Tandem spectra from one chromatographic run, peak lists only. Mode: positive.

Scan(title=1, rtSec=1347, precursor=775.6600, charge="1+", m_z=[184.0564,185.0428,186.0426,756.6884,757.6624], height=[100,24,9,5,11])

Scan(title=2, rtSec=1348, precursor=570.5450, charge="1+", m_z=[121.0142,123.0683,125.0848,135.0561,137.0517,149.1477,151.1418,162.9508,172.1344,225.1302,253.2860,254.2747,271.2342,272.2186,299.2184,327.2525,328.2980,496.4619], height=[6,7,4,10,6,6,4,5,4,52,5,24,12,100,41,4,18,7])

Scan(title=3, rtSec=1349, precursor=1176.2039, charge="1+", m_z=[460.9738,877.8608,950.8808,951.8949,965.0935,965.9748,1038.8225,1039.8872,1040.5023,1054.0692,1069.9841,1126.7573,1127.9337,1141.1554,1141.9708,1143.1277,1143.9622,1159.9949], height=[6,9,5,12,4,15,13,93,6,14,10,5,54,17,100,11,17,17])

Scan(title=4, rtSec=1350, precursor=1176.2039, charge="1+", m_z=[696.8792,743.0297,817.0461,831.0214,877.0277,891.2278,950.9310,964.9588,1038.8475,1052.9744,1068.3755,1069.0457,1126.2858,1127.0005,1140.9698,1141.8802,1143.0283,1159.0220], height=[2,3,8,3,6,2,20,23,82,20,2,17,9,59,100,4,13,15])

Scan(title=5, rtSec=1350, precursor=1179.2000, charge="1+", m_z=[572.5609,792.7545,884.4296,953.0867,953.8669,966.9829,967.9827,1040.9529,1041.8949,1054.6897,1055.9727,1071.9285,1129.1405,1129.9591,1143.8575,1144.5536,1146.0452,1161.9790], height=[5,44,7,8,9,5,26,13,77,7,13,7,4,60,100,9,15,15])

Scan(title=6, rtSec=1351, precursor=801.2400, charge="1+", m_z=[184.0136,185.0341,186.1229,782.6631,783.7369], height=[100,15,3,12,3])

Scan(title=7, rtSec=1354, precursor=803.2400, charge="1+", m_z=[184.0147,185.0385,186.0882,186.9783,414.3345,491.3277,509.3120,534.2694,661.5838,662.5950,679.6279,680.6454,759.5168,760.5446,784.6314,785.6578], height=[100,15,10,3,13,2,6,3,13,5,10,2,100,49,7,9])

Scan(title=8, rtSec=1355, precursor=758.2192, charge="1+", m_z=[147.0654,149.0446,207.0320,221.0840,225.0425,239.0944,266.9980,281.0507,285.0094,299.0610,326.9650,341.0172,344.9756,355.0691,359.0278,415.0358,429.0878,475.0032], height=[25,47,12,45,19,10,6,100,8,46,13,71,10,38,34,50,15,5])

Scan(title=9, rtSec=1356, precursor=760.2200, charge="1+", m_z=[147.0654,149.0447,184.0731,221.0842,225.0426,281.0508,282.0510,283.0482,299.0611,301.0591,341.0173,342.0176,343.0150,355.0689,357.0672,359.0285,415.0351,417.0339], height=[37,64,26,56,27,100,40,52,43,26,54,30,43,32,28,23,28,40])

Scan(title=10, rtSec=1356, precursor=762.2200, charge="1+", m_z=[183.9957,280.9935,282.0328,283.0238,284.0070,285.0445,343.0478,357.0242,429.1788,429.9828,431.0217,431.9937,432.9922,504.1254,505.0448,506.0489,507.0535,638.5262], height=[8,33,25,45,17,18,11,7,7,11,37,16,16,10,37,28,47,100])

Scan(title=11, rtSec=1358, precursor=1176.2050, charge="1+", m_z=[429.9601,743.8752,862.8782,891.9756,951.9319,964.1630,965.9268,1039.0527,1040.0571,1053.0500,1053.9966,1068.5090,1069.7759,1128.0470,1141.8685,1142.7019,1144.0216,1159.9912], height=[5,3,5,3,3,4,14,8,22,5,28,4,9,35,100,3,11,41])

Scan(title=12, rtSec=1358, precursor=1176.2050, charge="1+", m_z=[535.0148,862.9617,876.8352,950.8506,964.8854,977.6919,1038.0433,1038.9288,1052.9686,1054.8704,1069.0309,1088.0327,1126.9858,1140.8730,1141.5475,1142.7402,1158.2151,1159.0205], height=[4,4,10,12,19,4,9,66,26,6,26,4,83,100,15,19,13,52])

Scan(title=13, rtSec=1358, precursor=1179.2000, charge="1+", m_z=[820.1060,880.0493,908.1049,954.0166,966.0954,967.1198,967.8818,981.3493,1041.1486,1042.0873,1056.0812,1072.2065,1129.4163,1130.1145,1143.9457,1144.6611,1146.1138,1162.0411], height=[4,6,5,11,6,8,16,4,14,40,38,27,5,61,100,13,9,55])

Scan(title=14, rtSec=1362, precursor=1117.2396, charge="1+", m_z=[263.1953,613.6670,630.4218,631.5787,905.9299,907.0714,955.7302,980.9524,993.0417,993.9984,994.9683,1010.0729,1011.0460,1068.3325,1069.0688,1083.0048,1084.9188,1101.0135], height=[5,7,6,20,6,19,6,10,8,17,100,8,57,8,27,14,13,23])

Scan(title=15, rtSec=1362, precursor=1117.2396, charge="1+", m_z=[262.2447,612.5127,613.5493,630.5043,631.5834,793.5496,906.0097,954.6563,979.9713,993.1109,994.0090,1009.1014,1009.9813,1067.4169,1068.1187,1082.2238,1083.3624,1100.1051], height=[12,24,9,36,10,9,29,15,20,24,100,14,70,13,26,17,8,21])

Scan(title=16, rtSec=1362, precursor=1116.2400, m_z=[262.2913,612.5588,630.5072,792.6211,891.0167,904.8911,954.6343,978.4968,979.1100,992.8951,993.5598,1008.8920,1009.7308,1066.9540,1081.1515,1083.1078,1098.3070,1099.1340], height=[8,15,26,4,5,23,10,5,15,100,5,62,3,32,12,8,5,21])

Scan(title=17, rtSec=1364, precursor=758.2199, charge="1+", m_z=[147.0655,149.0447,184.0731,207.0320,221.0841,225.0426,239.0946,266.9987,281.0509,285.0096,299.0612,326.9651,341.0174,344.9760,355.0695,359.0281,415.0363,429.0885], height=[27,46,62,13,44,21,9,9,100,9,44,14,73,11,39,35,49,14])

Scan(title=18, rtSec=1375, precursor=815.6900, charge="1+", m_z=[184.0392,185.0387,186.0449,797.6131], height=[100,25,8,18])

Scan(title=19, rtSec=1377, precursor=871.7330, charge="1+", m_z=[268.1921,481.2769,504.3868,538.4330,573.4996,688.4686,719.6157,746.4596,752.7845,787.7469,796.0349,800.7233,812.7126,813.6306,825.6141,851.7491,852.6165,853.5765], height=[10,13,18,36,25,100,12,13,14,30,13,17,46,84,68,11,79,24])

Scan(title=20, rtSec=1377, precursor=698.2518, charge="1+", m_z=[147.0654,149.0446,167.0552,207.0321,209.0114,221.0841,225.0426,239.0948,281.0508,295.1027,299.0612,355.0692,369.1210], height=[22,39,3,30,4,100,47,22,43,27,19,8,9])

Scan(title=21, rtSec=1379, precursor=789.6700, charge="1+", m_z=[184.0085,185.0211,185.9986,770.5706,771.6013], height=[100,17,3,12,6])

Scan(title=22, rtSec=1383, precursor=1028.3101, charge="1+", m_z=[163.0603,207.0683,223.0639,237.0791,238.0796,239.0755,311.0974], height=[4,4,5,100,22,17,5])

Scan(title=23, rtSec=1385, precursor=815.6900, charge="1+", m_z=[184.0250,185.0270,186.0526,797.6783], height=[100,31,9,23])

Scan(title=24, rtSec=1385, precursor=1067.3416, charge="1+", m_z=[586.4670,711.5579,803.5800,814.3802,956.3950,980.0999,1011.8719,1012.5975,1059.9127], height=[16,3,19,4,17,8,38,100,6])

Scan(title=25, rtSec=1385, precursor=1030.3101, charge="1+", m_z=[163.0608,207.0698,223.0632,237.0790,238.0797,239.0757,240.0776,311.1005,312.1020,313.0964,380.4213,756.5936], height=[6,4,5,100,44,43,8,5,3,3,2,2])

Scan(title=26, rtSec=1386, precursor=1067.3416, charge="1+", m_z=[288.1065,784.6887,817.0010,905.0571,955.4712,979.0526,1011.5271,1013.0444,1049.5161], height=[6,3,5,4,15,11,100,2,3])

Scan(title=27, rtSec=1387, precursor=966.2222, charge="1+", m_z=[147.0654,149.0446,207.0316,221.0840,225.0424,239.0947,281.0508,299.0603,341.0177,355.0692,400.9843,415.0360,460.9504,475.0030,534.9700,594.9359,608.9874,668.9545], height=[40,71,12,77,20,17,26,12,14,10,22,7,35,11,49,61,10,100])

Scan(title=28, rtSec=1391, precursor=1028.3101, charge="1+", m_z=[94.8928,108.9394,163.0602,174.1963,207.0672,235.1060,237.0789,238.0790,239.0751,311.0966,332.1342,512.0936,528.8656,552.3056,572.0947,647.3837,938.9362,939.0244], height=[2,2,3,2,5,3,100,23,14,6,3,2,3,3,3,2,3,3])

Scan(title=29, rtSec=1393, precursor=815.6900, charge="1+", m_z=[183.9948,184.9973,186.0340,797.0173,797.6259], height=[100,26,8,3,17])

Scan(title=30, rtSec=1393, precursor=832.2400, m_z=[147.0655,149.0446,207.0320,221.0841,225.0426,239.0950,266.9987,281.0509,285.0095,295.1027,299.0612,341.0173,355.0694,359.0285,400.9845,415.0362,429.0881,489.0570], height=[8,14,5,34,7,8,5,37,4,3,17,17,100,9,6,21,10,3])

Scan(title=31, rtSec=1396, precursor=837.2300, m_z=[146.9816,149.0445,221.0839,223.0806,281.0509,282.0513,283.0474,355.0693,356.0699,357.0670,358.0674,359.0642,417.0335,652.5973,653.6028,654.6111,777.5955,778.6035], height=[10,8,12,10,8,7,10,13,15,26,21,10,6,13,100,20,88,25])

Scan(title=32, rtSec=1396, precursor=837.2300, m_z=[280.9566,281.9673,282.9568,283.9514,355.0049,355.9951,356.9745,357.9738,358.9608,359.9683,432.0282,505.0233,506.0209,507.0588,653.5382,776.5876,777.5154,778.4642], height=[7,7,11,6,17,25,48,37,18,8,5,5,6,6,5,9,100,47])

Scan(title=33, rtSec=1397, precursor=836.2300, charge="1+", m_z=[147.0653,149.0446,221.0841,222.0846,223.0805,281.0507,282.0512,283.0480,343.0151,355.0694,356.0699,357.0672,358.0671,359.0632,417.0335,652.5990,653.6039,776.5920], height=[23,41,56,25,28,47,32,38,27,56,47,100,34,24,22,89,22,34])

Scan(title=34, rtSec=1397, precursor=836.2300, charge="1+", m_z=[266.8897,267.9459,268.9344,280.9985,281.9882,282.9956,284.0323,354.9935,356.0065,357.0107,358.0097,359.0089,431.0333,505.0389,506.0466,507.0051,776.5010,777.5081], height=[9,7,11,14,12,18,7,48,48,100,41,24,12,15,7,9,67,31])

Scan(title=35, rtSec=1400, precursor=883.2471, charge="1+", m_z=[183.9865,279.1510,280.2056,464.3098,465.4710,492.4119,524.2323,525.3472,642.5274,699.7043,822.5800,823.5633,824.6292,825.6629,835.7240,847.3486,864.5016,865.6736], height=[7,40,23,100,7,6,28,10,8,6,71,87,80,19,6,8,8,8])

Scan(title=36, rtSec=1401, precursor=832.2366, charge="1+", m_z=[147.0654,149.0446,207.0319,221.0840,225.0425,239.0948,266.9987,281.0508,285.0093,299.0611,326.9654,341.0174,344.9761,355.0693,359.0281,400.9839,415.0361,429.0884], height=[15,26,8,48,14,11,13,54,15,23,7,28,6,100,14,13,23,7])

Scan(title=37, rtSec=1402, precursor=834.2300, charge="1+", m_z=[147.0654,149.0446,221.0840,225.0420,266.9988,281.0507,282.0512,283.0480,285.0090,299.0611,341.0170,343.0155,355.0693,356.0700,357.0670,359.0290,415.0381,417.0334], height=[22,41,71,21,17,68,23,24,16,33,29,21,100,46,69,19,16,21])

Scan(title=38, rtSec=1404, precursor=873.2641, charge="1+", m_z=[485.5944,690.5480,785.0601,812.7393,813.5880,815.0249,823.7935,834.0558,835.5416,838.7328,855.9047,856.6107], height=[7,6,16,100,89,7,12,16,6,4,16,19])

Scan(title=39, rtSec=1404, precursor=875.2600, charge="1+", m_z=[184.0580,317.2711,489.9153,528.4484,573.4777,606.6143,618.9399,712.4197,751.4202,752.3735,795.5637,815.5322,816.7403,825.4887,828.5422,847.7839,852.6810], height=[22,6,8,11,8,17,12,11,3,4,15,98,100,6,21,9,11])

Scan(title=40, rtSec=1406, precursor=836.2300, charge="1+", m_z=[149.0447,184.0735,221.0841,222.0842,223.0800,281.0508,282.0519,283.0483,343.0146,355.0694,356.0699,357.0670,358.0675,359.0626,652.5992,653.6036,776.5930,777.5962], height=[17,35,27,12,16,20,17,22,12,30,24,48,17,12,100,41,40,16])

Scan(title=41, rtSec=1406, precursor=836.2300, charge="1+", m_z=[184.0053,267.0246,268.9128,281.0267,281.9459,282.9711,354.9886,356.0016,357.0007,358.0069,358.9933,431.0655,504.9998,506.9765,652.5652,653.5479,776.4864,777.5103], height=[4,3,3,7,6,8,20,20,40,13,11,6,6,4,5,3,100,53])

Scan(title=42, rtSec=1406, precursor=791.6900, m_z=[184.0426,185.0279,186.0140,666.6318,667.6172,772.6498,773.7355], height=[100,22,7,18,20,2,5])

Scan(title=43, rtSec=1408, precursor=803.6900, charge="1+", m_z=[183.9994,184.9591,185.9541,784.5612,785.5656], height=[100,19,3,12,6])

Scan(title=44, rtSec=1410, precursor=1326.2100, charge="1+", m_z=[1100.9958,1115.1449,1188.1737,1189.0685,1219.1455,1276.4391,1277.0824,1293.0221,1294.0302,1295.0154,1308.9863], height=[3,4,2,7,7,24,100,10,3,2,10])

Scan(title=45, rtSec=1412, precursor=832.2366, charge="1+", m_z=[147.0653,149.0446,184.0730,207.0319,221.0840,225.0426,239.0947,266.9986,281.0508,285.0094,299.0612,326.9647,341.0172,344.9767,355.0692,359.0281,400.9844,415.0357], height=[10,20,100,7,34,10,8,12,38,13,17,5,22,5,68,9,9,16])

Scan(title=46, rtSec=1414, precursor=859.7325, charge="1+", m_z=[97.1281,184.0731,240.7331,279.6893,423.1813,571.1168,654.9630,810.1047,811.9961,859.7388], height=[3,100,3,3,3,3,3,4,3,16])

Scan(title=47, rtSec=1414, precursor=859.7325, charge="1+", m_z=[184.0205,185.0800,386.2258,474.4464,475.3602,585.3616,678.5002,698.1032,718.8939,782.6627,800.7859,801.5693,818.5851,823.6641,829.9366,839.9185,840.7625,841.6442], height=[55,13,16,53,46,13,11,11,10,11,23,18,19,15,18,14,23,100])

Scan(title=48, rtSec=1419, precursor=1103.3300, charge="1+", m_z=[163.0602,207.0677,223.0635,225.0453,237.0791,238.0797,239.0754,240.0766,281.0512,311.0975,312.1002], height=[5,4,6,2,100,36,22,4,3,6,2])

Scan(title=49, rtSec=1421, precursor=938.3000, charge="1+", m_z=[163.0602,207.0684,221.0842,223.0635,237.0790,238.0793,239.0754,311.0973], height=[2,3,3,4,100,24,20,4])

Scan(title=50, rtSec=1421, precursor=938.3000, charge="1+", m_z=[207.1145,223.1072,237.0051,238.0467,238.9915,311.0632,312.1204,313.1272,355.1047,357.0064,371.0537,372.1111,385.0129,429.0622,431.0660,445.0110,461.1979,609.0880], height=[8,4,100,31,28,10,4,4,5,4,8,4,6,4,4,4,5,7])

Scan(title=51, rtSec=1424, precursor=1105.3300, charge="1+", m_z=[149.0449,163.0602,207.0317,207.0688,208.0680,209.0658,221.0844,223.0636,224.0641,237.0790,238.0795,239.0754,240.0770,241.0744,281.0500,311.0967,312.0961,313.0952], height=[3,5,2,5,3,3,2,7,2,100,49,48,12,2,2,4,3,2])

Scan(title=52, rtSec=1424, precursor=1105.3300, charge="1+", m_z=[236.9933,239.0128,832.2108,833.2538,834.1476,1055.2129,1056.1273], height=[4,3,2,2,3,17,100])

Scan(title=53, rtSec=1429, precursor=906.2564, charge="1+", m_z=[147.0655,149.0447,184.0731,207.0322,221.0842,225.0426,239.0949,266.9987,281.0509,285.0094,299.0612,341.0175,355.0694,359.0282,400.9841,415.0362,429.0883,475.0027], height=[21,36,11,18,77,30,16,19,57,19,25,95,100,45,20,22,33,7])

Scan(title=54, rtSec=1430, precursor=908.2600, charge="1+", m_z=[147.0655,149.0447,207.0322,221.0842,225.0427,281.0509,282.0513,299.0613,341.0174,342.0179,343.0154,355.0695,356.0702,357.0674,359.0282,361.0257,429.0883,431.0867], height=[31,58,23,100,39,67,24,31,87,43,46,98,45,53,41,23,24,24])

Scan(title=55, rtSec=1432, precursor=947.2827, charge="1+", m_z=[386.2596,574.3651,577.7087,606.2696,662.4179,757.4402,758.7136,851.4755,889.6993,897.6749,911.6002,919.6737,928.6219,933.8723], height=[9,8,21,22,15,30,31,12,21,34,100,60,85,30])

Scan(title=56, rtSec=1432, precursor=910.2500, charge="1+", m_z=[147.0653,149.0446,221.0840,222.0843,223.0805,225.0428,281.0510,282.0507,283.0477,299.0605,341.0171,342.0178,343.0151,355.0692,356.0699,357.0671,359.0309,361.0254], height=[36,59,97,35,42,41,54,31,50,30,65,48,91,67,61,100,31,40])

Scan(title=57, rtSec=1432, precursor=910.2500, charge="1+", m_z=[269.0070,280.9795,282.0170,283.0133,340.9749,341.9634,343.0594,343.9828,355.0374,356.0494,357.0378,358.0358,359.0396,429.0445,430.0775,431.0375,432.0134,433.0279], height=[8,11,7,11,18,14,27,8,32,30,49,16,12,41,47,100,48,35])

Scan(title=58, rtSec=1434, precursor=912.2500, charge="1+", m_z=[282.9752,341.9811,342.9457,343.9518,344.9541,355.0085,356.0172,357.0035,358.0085,359.0060,360.0458,429.0143,430.0182,431.0134,432.0104,433.0103,434.0045,435.0762], height=[16,14,31,21,16,25,28,65,40,37,13,26,43,100,86,93,30,16])

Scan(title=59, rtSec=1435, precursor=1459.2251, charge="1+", m_z=[354.9949,579.1740,608.9882,790.7421,880.8506,1114.8726,1146.8624,1233.8521,1234.9521,1248.8489,1323.0139,1336.0312,1336.9615,1353.3790,1410.9081,1411.5276,1425.0443,1426.8914], height=[23,22,32,18,31,24,60,31,67,60,58,39,68,29,62,29,100,60])

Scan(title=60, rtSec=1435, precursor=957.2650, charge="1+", m_z=[252.2688,264.2682,265.2717,282.2784,614.6248,616.6384,632.6325,633.6369], height=[12,100,11,12,3,5,7,3])

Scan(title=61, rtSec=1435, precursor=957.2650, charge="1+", m_z=[264.1461,265.2316,282.1951,368.3251,602.7285,614.4799,615.5917,616.5179,617.5474,632.5097,633.5684,794.6197,795.6700,837.5690,838.5933,839.4377,910.6419,938.6033], height=[77,14,5,6,4,100,31,23,7,80,34,11,7,14,11,7,4,9])

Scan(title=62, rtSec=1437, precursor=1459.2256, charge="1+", m_z=[1145.8324,1159.9392,1173.9254,1233.0551,1233.9385,1247.0308,1247.8835,1262.0880,1320.8331,1321.8629,1335.0476,1335.9548,1351.1432,1352.0398,1409.8778,1423.3701,1424.0625,1426.0095], height=[4,6,5,3,12,11,27,7,3,30,18,100,9,16,34,3,13,6])

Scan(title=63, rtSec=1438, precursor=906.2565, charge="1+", m_z=[147.0654,149.0447,207.0318,221.0841,225.0429,239.0946,266.9986,281.0508,285.0095,299.0612,326.9654,341.0173,344.9757,355.0693,359.0283,400.9840,415.0364,429.0881], height=[23,36,17,79,27,17,19,58,20,25,8,97,6,100,41,22,21,31])

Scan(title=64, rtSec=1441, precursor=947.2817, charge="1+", m_z=[797.6154,813.5806,815.6449,816.8855,906.4168,912.5542,924.5889], height=[3,3,100,19,4,4,9])

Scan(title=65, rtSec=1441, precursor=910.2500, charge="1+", m_z=[267.1130,281.0829,283.2646,341.0219,342.0841,343.0305,344.0404,355.0866,356.0423,357.1652,358.0997,359.0684,429.0797,430.1753,431.0541,432.1414,433.0692,505.1706], height=[10,13,13,19,19,21,11,37,24,48,9,10,42,37,100,42,33,11])

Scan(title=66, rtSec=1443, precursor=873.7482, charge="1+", m_z=[184.1076,250.0788,540.3059,595.4482,599.4405,633.3766,635.2588,674.2510,689.9119,793.6734,813.9723,814.5838,817.5200,837.6601,838.5637,854.4734,855.5554,856.4449], height=[37,42,29,26,60,35,43,39,65,27,66,92,33,30,60,52,91,100])

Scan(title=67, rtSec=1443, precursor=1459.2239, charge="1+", m_z=[429.9352,893.9724,1101.8579,1147.9260,1161.8700,1176.0171,1235.3361,1236.0084,1248.8409,1249.9937,1263.4529,1323.8357,1337.9445,1339.7253,1372.9540,1412.0443,1425.0050,1426.4855], height=[9,10,12,18,17,13,41,21,25,57,9,68,100,8,12,81,11,18])

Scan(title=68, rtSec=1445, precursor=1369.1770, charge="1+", m_z=[1160.7694,1174.8323,1248.2783,1248.8953,1336.1292,1336.9889,1353.0737], height=[5,3,7,24,13,100,5])

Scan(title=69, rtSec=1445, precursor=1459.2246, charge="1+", m_z=[986.5457,1159.9231,1160.8868,1174.9247,1184.6519,1234.8551,1248.8306,1250.9077,1315.8234,1322.8234,1337.0238,1352.8357,1370.9778,1410.9022,1424.8353,1427.0734,1427.8176,1443.1556], height=[9,11,13,20,9,20,25,11,11,51,100,17,10,57,10,28,11,12])

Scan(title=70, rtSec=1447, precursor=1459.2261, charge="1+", m_z=[1159.1705,1159.9926,1174.0146,1233.1711,1233.9420,1247.0415,1248.0032,1262.1029,1320.9602,1322.0293,1335.9258,1351.4269,1352.0693,1409.3721,1410.1412,1424.0139,1426.2628,1442.1964], height=[4,6,5,6,16,7,38,7,7,37,100,5,17,7,37,22,6,8])

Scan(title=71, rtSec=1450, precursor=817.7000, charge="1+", m_z=[184.0114,185.0246,185.9957,799.6317], height=[100,23,9,19])

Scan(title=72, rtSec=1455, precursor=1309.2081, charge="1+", m_z=[1099.6484,1100.8223,1114.9948,1188.8346,1203.1030,1276.9233,1293.0234], height=[3,12,7,32,2,100,11])

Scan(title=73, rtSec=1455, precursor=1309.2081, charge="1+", m_z=[1025.9290,1099.8700,1113.8893,1187.0039,1187.8844,1275.8561,1291.9022], height=[3,9,6,5,35,100,13])

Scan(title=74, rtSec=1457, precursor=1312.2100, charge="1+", m_z=[1014.9501,1028.9923,1100.9944,1101.9502,1102.9139,1115.3829,1116.4104,1117.1477,1189.2023,1190.0945,1191.0189,1205.1121,1278.3486,1279.0630,1294.2465,1295.1725], height=[3,2,3,7,11,3,2,5,6,14,54,2,19,100,5,21])

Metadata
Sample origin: Homo sapiens
MS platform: LTQ Velos ETD
Preparation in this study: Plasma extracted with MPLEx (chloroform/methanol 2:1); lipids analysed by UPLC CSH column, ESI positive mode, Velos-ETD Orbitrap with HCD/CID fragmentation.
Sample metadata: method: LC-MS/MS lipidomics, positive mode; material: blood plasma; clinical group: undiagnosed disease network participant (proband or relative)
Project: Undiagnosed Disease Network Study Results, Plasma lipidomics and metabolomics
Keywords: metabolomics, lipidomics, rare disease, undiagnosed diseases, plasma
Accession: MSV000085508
